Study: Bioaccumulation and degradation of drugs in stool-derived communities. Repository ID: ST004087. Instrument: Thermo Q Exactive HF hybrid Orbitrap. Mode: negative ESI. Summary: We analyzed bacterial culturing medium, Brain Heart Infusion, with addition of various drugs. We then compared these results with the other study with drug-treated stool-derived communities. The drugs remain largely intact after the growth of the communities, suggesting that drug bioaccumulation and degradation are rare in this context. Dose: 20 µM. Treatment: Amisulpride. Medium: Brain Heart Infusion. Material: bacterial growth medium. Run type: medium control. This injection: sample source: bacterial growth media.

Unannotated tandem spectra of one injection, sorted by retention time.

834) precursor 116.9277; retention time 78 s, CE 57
msms = [(73.029, 100), (116.928, 55), (99.925, 43), (99.008, 12), (100.925, 3)]

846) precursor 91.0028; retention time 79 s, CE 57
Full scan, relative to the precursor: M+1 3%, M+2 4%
msms = [(75.383, 100), (64.922, 99), (68.894, 89), (54.252, 85), (62.765, 84)]

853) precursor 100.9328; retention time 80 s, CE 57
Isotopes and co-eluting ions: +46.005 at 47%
msms = [(100.932, 100), (56.595, 51), (69.615, 45), (65.230, 41)]

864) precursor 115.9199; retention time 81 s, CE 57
msms = [(115.920, 100), (99.925, 69), (91.336, 6)]

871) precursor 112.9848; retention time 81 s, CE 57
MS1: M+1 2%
msms = [(68.995, 100), (112.985, 4)]

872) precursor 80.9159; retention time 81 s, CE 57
msms = [(80.916, 100)]

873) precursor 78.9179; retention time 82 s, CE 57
msms = [(78.918, 100)]

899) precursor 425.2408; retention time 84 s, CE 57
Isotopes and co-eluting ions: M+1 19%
msms = [(425.240, 100), (213.124, 44), (419.256, 24), (338.782, 24), (115.847, 24), (344.664, 24)]

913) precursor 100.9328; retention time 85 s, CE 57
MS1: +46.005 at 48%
msms = [(100.933, 100), (53.301, 39), (59.818, 38), (77.456, 38)]

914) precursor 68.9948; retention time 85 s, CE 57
msms = [(68.995, 100)]

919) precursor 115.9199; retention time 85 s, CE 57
msms = [(115.920, 100), (99.925, 64), (69.514, 4), (109.510, 4), (60.437, 4), (60.633, 4), (54.239, 4)]

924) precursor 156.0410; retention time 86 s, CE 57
msms = [(96.008, 100)]

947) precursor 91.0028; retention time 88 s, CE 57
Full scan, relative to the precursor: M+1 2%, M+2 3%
msms = [(75.820, 100), (88.081, 90), (79.918, 79)]

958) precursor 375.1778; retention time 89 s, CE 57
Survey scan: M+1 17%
msms = [(241.120, 100), (302.569, 99), (206.888, 84), (89.267, 81), (64.067, 80), (118.411, 77), (59.626, 68)]

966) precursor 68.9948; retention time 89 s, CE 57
msms = [(68.995, 100), (63.318, 4), (52.904, 4)]

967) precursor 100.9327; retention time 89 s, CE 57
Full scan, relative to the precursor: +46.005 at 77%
msms = [(100.933, 100), (65.582, 36), (75.826, 30), (77.315, 27)]

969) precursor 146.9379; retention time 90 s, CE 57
msms = [(102.948, 100), (85.028, 81), (87.925, 49), (126.060, 41)]

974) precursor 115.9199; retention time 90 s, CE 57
msms = [(115.920, 100), (99.925, 78), (96.739, 9), (93.608, 8), (52.600, 7), (68.262, 7)]

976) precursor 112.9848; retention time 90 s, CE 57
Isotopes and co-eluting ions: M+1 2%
msms = [(68.995, 100), (112.985, 5)]

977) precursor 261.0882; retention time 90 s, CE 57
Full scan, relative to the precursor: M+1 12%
msms = [(261.090, 100), (70.029, 65), (217.098, 57), (146.061, 56), (149.081, 20), (160.860, 19), (104.941, 18), (64.032, 17)]

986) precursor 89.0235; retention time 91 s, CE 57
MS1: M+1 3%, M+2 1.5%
msms = [(89.024, 100), (58.954, 4), (79.310, 4), (78.018, 4)]

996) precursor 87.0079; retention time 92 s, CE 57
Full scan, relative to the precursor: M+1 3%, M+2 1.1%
msms = [(87.008, 100), (62.622, 12)]

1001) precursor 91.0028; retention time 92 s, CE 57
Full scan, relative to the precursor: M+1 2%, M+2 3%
msms = [(54.534, 100)]

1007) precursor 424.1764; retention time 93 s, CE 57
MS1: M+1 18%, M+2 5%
msms = [(241.119, 100), (366.349, 50), (197.130, 49), (264.895, 47), (406.038, 46), (278.260, 44), (263.998, 43), (171.209, 40), (68.928, 35)]

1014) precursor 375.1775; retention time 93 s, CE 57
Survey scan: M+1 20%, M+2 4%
msms = [(241.118, 100), (133.049, 84), (75.815, 33), (147.651, 32), (196.648, 32), (52.848, 31), (57.109, 29), (142.630, 28), (71.107, 27), (166.574, 27), (164.493, 27)]

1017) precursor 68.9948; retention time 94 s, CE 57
msms = [(68.995, 100), (53.264, 4)]

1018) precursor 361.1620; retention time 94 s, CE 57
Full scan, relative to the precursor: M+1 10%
msms = [(241.119, 100), (290.829, 46), (256.320, 44), (310.081, 44)]

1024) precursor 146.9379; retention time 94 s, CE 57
msms = [(102.948, 100), (85.029, 64), (71.049, 61), (87.925, 54), (101.024, 47), (136.885, 36)]

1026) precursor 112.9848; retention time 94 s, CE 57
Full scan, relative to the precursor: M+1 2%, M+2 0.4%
msms = [(68.995, 100), (112.984, 3)]

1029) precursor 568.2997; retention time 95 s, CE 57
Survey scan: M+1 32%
msms = [(326.173, 100), (72.945, 58), (314.986, 56), (233.138, 52), (206.756, 52), (130.901, 44), (76.094, 42)]

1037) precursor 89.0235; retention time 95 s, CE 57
msms = [(89.024, 100), (74.299, 6)]

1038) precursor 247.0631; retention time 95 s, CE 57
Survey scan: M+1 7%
msms = [(247.063, 100), (83.013, 81), (145.030, 21), (104.032, 9), (93.993, 8)]

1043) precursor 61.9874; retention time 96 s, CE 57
msms = [(61.987, 100), (56.993, 2), (55.397, 2)]

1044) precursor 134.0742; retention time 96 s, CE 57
msms = [(107.035, 100), (92.025, 28), (65.014, 9), (134.076, 7), (68.024, 2), (107.056, 2), (107.011, 2)]

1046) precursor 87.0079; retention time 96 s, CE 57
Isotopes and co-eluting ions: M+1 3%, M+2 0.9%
msms = [(87.008, 100), (81.128, 14), (54.315, 13), (64.863, 13), (71.927, 12), (70.726, 11), (51.815, 11), (56.924, 10)]

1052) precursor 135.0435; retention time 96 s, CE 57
msms = [(108.039, 100), (93.028, 33), (107.036, 32), (108.032, 23), (92.025, 19), (93.022, 8), (66.017, 5), (65.013, 5), (68.024, 4)]

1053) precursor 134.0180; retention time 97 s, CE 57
msms = [(107.035, 100), (92.024, 30), (65.014, 10), (134.016, 6), (68.024, 3), (80.024, 2), (107.014, 2), (118.055, 2)]

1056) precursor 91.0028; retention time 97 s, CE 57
msms = [(70.368, 100), (73.311, 90)]

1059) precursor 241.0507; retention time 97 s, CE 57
msms = [(197.129, 100), (82.029, 41), (141.103, 26), (112.040, 11), (130.087, 10), (70.029, 7), (127.051, 6), (84.045, 4), (197.108, 4), (168.089, 3), (114.091, 3), (111.032, 3), (110.024, 3), (169.099, 3), (84.008, 3), (169.133, 3), (85.016, 2)]

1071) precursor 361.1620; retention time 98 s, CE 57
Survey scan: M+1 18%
msms = [(241.120, 100), (199.931, 73), (126.082, 61), (197.128, 57)]

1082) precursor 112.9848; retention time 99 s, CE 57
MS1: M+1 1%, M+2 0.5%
msms = [(68.995, 100), (112.985, 4)]

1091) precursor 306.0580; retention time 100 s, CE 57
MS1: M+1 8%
msms = [(61.987, 100), (159.425, 3), (71.766, 3), (132.351, 3), (166.664, 3), (284.252, 3), (83.866, 3)]

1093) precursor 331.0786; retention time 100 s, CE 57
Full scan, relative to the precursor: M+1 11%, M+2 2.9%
msms = [(87.008, 100), (243.063, 7), (134.807, 4), (211.612, 4), (217.395, 4), (259.152, 4), (56.356, 3), (65.541, 3), (60.696, 3)]

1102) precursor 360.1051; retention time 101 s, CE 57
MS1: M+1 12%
msms = [(116.035, 100), (302.570, 9), (159.762, 9), (217.723, 8), (84.012, 7), (162.126, 7), (75.388, 6)]

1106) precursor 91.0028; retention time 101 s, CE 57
msms = [(68.310, 100), (51.488, 84)]

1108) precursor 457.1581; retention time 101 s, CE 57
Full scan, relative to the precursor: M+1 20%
msms = [(213.088, 100), (169.098, 30), (237.147, 9), (244.755, 9)]

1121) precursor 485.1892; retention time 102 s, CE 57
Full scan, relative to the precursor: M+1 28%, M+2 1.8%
msms = [(241.119, 100), (197.129, 29), (242.054, 9), (314.236, 9), (289.009, 9), (241.093, 8), (181.130, 8), (300.181, 7)]

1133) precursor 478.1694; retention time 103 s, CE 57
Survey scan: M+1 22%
msms = [(211.072, 100), (167.082, 19), (442.135, 9), (108.956, 7)]

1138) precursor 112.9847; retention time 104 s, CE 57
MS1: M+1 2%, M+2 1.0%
msms = [(68.995, 100), (112.985, 4), (56.756, 1), (98.303, 1), (74.289, 1), (52.037, 1)]

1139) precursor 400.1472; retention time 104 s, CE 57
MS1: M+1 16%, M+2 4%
msms = [(133.050, 100), (90.946, 26), (75.080, 23), (71.998, 22)]

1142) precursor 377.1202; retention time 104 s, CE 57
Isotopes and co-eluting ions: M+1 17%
msms = [(133.050, 100), (146.111, 24), (161.841, 21), (199.153, 20)]
